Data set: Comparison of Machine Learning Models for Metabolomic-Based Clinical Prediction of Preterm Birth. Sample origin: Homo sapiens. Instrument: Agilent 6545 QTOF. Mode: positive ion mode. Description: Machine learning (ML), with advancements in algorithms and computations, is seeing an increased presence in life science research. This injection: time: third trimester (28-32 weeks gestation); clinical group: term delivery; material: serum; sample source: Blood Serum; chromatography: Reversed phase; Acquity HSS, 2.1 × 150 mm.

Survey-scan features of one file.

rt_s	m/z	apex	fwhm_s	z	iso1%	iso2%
347	227.126	5.3e2	8	-	-	-
348	357.188	1.5e3	7	-	-	-
348	361.202	6.4e2	5	-	-	-
348	532.367	5.1e2	8	-	-	-
349	213.160	1.2e3	3	-	-	-
349	238.142	6.2e2	3	-	-	-
349	274.141	8.6e2	7	-	-	-
349	249.109	2.2e3	3	-	-	-
349	283.151	1.4e3	7	-	-	-
349	327.177	1.4e3	4	-	-	-
349	241.140	1.1e3	6	-	-	-
349	314.232	7.7e2	3	-	-	-
350	300.216	6.8e2	3	-	-	-
350	285.066	5.7e2	8	-	-	-
350	161.065	1.3e3	8	-	-	-
350	296.108	5.1e2	3	-	-	-
351	202.113	2.3e3	4	2	36	-
351	212.098	2.2e3	4	2	19	-
351	281.097	1.4e3	4	-	-	-
351	297.062	1.2e3	4	-	-	-
351	107.966	8.6e2	4	-	-	-
351	332.120	7.8e2	4	-	-	-
351	245.047	6.8e2	4	-	-	-
351	251.088	6.5e2	8	-	-	-
351	345.157	6.3e2	3	-	-	-
351	314.149	5.9e2	3	-	-	-
351	455.171	3.3e3	3	1	17	36
351	307.157	2.4e3	3	2	25	-
351	425.212	2.4e3	3	1	18	-
351	343.067	2.1e3	3	-	-	-
351	321.122	2.0e3	3	-	-	-
351	419.194	1.8e3	3	1	22	-
351	235.092	1.8e3	7	-	-	-
351	71.086	1.7e3	6	-	-	-
351	223.049	1.5e3	4	-	-	-
351	229.075	1.3e3	4	-	-	-
351	324.134	1.2e3	3	-	-	-
351	360.056	8.0e2	3	-	-	-
351	217.087	6.1e2	4	-	-	-
351	327.143	5.6e2	5	-	-	-
351	469.192	5.5e2	3	-	-	-
351	331.617	5.3e2	4	-	-	-
351	189.105	5.2e2	5	-	-	-
351	297.172	2.8e3	4	2	41	-
351	219.089	1.3e3	3	2	31	-
351	155.038	1.1e3	4	-	-	-
351	263.057	9.9e2	3	-	-	-
351	403.228	8.7e2	4	-	-	-
351	131.929	6.5e2	5	-	-	-
351	456.140	5.6e2	3	-	-	-
352	217.589	8.6e2	4	-	-	-
352	253.104	6.0e2	7	-	-	-
352	156.068	1.1e3	8	-	-	-
352	117.091	8.7e2	4	-	-	-
352	112.990	7.8e2	8	-	-	-
352	203.065	6.7e2	3	-	-	-
353	581.349	3.6e3	8	1	26	-
353	172.028	1.9e3	8	-	-	-
353	136.056	1.9e3	8	-	-	-
353	267.120	1.8e3	5	-	-	-
353	237.109	1.2e3	10	-	-	-
353	329.193	1.2e3	5	-	-	-
353	245.114	9.0e2	4	-	-	-
353	290.044	8.9e2	8	-	-	-
353	196.131	8.8e2	3	-	-	-
354	239.125	3.1e3	6	1	13	-
354	465.247	6.0e2	4	-	-	-
354	265.104	1.6e3	4	-	-	-
354	507.276	8.6e2	9	-	-	-
354	376.238	6.5e2	8	-	-	-
354	279.156	5.8e2	13	-	-	-
355	123.081	8.4e2	4	-	-	-
355	156.138	1.1e3	3	-	-	-
355	207.099	1.7e3	18	-	-	-
356	355.126	1.1e3	3	-	-	-
356	229.141	1.4e3	3	-	-	-
356	273.167	1.3e3	4	-	-	-
356	551.302	8.6e2	8	1	30	-
356	374.214	6.0e2	6	-	-	-
357	179.104	1.0e3	4	-	-	-
357	625.375	2.5e3	7	1	26	-
357	233.079	1.6e3	3	-	-	-
357	257.115	8.8e2	3	-	-	-
357	464.190	8.1e2	3	-	-	-
358	289.140	1.3e3	4	-	-	-
358	195.099	2.4e3	5	-	-	-
358	327.177	1.9e3	4	1	15	-
358	223.130	1.3e3	5	-	-	-
358	152.017	7.7e2	4	-	-	-
359	275.125	5.1e2	5	-	-	-
359	287.183	1.2e3	5	-	-	-
359	157.122	1.1e3	3	-	-	-
359	219.097	9.4e2	5	-	-	-
359	177.091	6.5e2	3	-	-	-
359	139.112	1.9e3	4	-	-	-
360	144.138	2.1e3	4	-	-	-
360	333.144	2.0e3	3	1	15	-
360	310.200	1.1e3	4	-	-	-
360	209.078	8.5e2	5	-	-	-
360	271.150	2.7e3	6	1	12	-
360	595.328	6.6e2	8	-	-	-
361	669.401	1.4e3	7	1	32	-
361	346.195	8.9e2	8	2	40	-
362	265.188	5.3e2	2	-	-	-
362	295.151	1.5e3	6	-	-	-
362	281.135	1.6e3	5	-	-	-
362	280.018	5.4e2	3	-	-	-
363	123.080	7.8e2	5	-	-	-
364	181.122	2.5e3	4	-	-	-
364	237.109	1.4e3	5	1	20	-
364	295.189	6.8e2	4	-	-	-
365	464.290	1.5e3	9	-	-	-
365	339.155	8.6e2	4	-	-	-
365	321.130	6.7e2	4	-	-	-
365	177.148	6.5e2	4	-	-	-
365	313.161	3.5e3	8	1	17	-
365	265.141	7.6e2	17	-	-	-
365	327.156	6.6e2	6	-	-	-
365	639.354	5.3e2	8	-	-	-
365	215.059	9.1e2	3	-	-	-
365	261.105	7.1e2	4	-	-	-
365	331.105	6.0e2	5	-	-	-
366	537.263	2.4e3	2	1	23	-
366	143.054	2.2e3	4	-	-	-
366	223.094	1.4e3	4	-	-	-
366	301.073	1.4e3	3	-	-	-
366	266.128	1.2e3	3	2	23	-
366	531.246	9.3e2	3	-	-	-
366	285.101	2.7e3	4	1	10	-
366	368.208	1.2e3	9	2	32	-
366	713.427	5.8e2	8	-	-	-
366	515.282	5.6e2	2	-	-	-
366	317.192	1.4e3	3	-	-	-
366	239.162	1.0e3	4	-	-	-
367	237.146	8.8e2	7	-	-	-
367	239.088	8.1e2	4	-	-	-
367	293.173	5.9e2	3	-	-	-
368	283.151	1.6e3	4	-	-	-
368	502.357	5.1e2	9	-	-	-
368	255.120	3.2e3	3	1	13	-
368	192.100	7.0e2	4	-	-	-
368	245.186	2.0e3	4	1	16	-
369	390.221	9.4e2	9	-	-	-
369	225.110	7.9e2	5	-	-	-
369	433.239	6.3e2	12	-	-	-
369	508.316	1.4e3	10	-	-	-
370	204.099	2.3e3	4	-	-	-
370	202.099	8.3e2	3	-	-	-
370	141.554	6.5e2	3	-	-	-
370	296.185	5.7e2	13	-	-	-
371	226.216	7.5e2	3	-	-	-
371	412.235	7.4e2	8	-	-	-
371	227.059	6.7e2	4	-	-	-
372	233.075	9.2e2	4	-	-	-
372	211.094	2.3e3	4	-	-	-
372	171.101	9.0e2	5	-	-	-
372	125.096	8.3e2	4	-	-	-
372	303.119	1.7e3	3	-	-	-
372	134.546	1.1e3	3	-	-	-
372	325.161	7.0e2	7	-	-	-
373	552.342	1.4e3	9	-	-	-
373	233.114	1.1e3	8	-	-	-
373	477.265	9.2e2	10	-	-	-
374	700.389	7.5e2	3	-	-	-
374	722.371	5.2e2	3	-	-	-
374	361.219	8.5e2	3	-	-	-
375	357.187	1.2e3	4	-	-	-
375	236.128	1.0e3	3	-	-	-
375	434.247	7.2e2	8	2	47	-
375	302.232	6.8e2	3	-	-	-
375	239.162	1.4e3	4	-	-	-
375	241.141	1.1e3	4	-	-	-
375	221.114	2.5e3	5	1	12	-
376	237.109	1.7e3	4	-	-	-
376	341.192	1.2e3	4	-	-	-
376	180.048	5.5e2	4	-	-	-
376	205.131	3.7e3	4	1	12	-
377	197.078	1.8e3	4	-	-	-
377	521.291	1.0e3	8	-	-	-
377	144.138	2.8e3	4	-	-	-
377	359.203	8.5e2	4	-	-	-
378	105.033	5.4e2	3	-	-	-
378	267.120	1.9e3	4	1	16	-
378	264.157	1.2e3	4	-	-	-
378	249.109	1.1e3	8	-	-	-
379	243.157	1.0e3	3	-	-	-
379	303.119	1.1e3	4	-	-	-
380	261.110	3.7e3	4	1	13	-
380	353.203	1.5e3	8	-	-	-
380	239.125	6.6e2	5	-	-	-
380	369.186	5.5e2	24	-	-	-
381	181.133	1.1e3	4	-	-	-
381	323.145	8.6e2	13	-	-	-
381	363.215	1.3e3	3	1	31	-
381	235.130	9.9e2	9	-	-	-
381	565.318	9.1e2	9	-	-	-
381	215.104	8.7e2	4	-	-	-
381	117.069	6.1e2	3	-	-	-
382	299.146	1.9e3	4	-	-	-
382	683.417	1.9e3	8	1	33	-
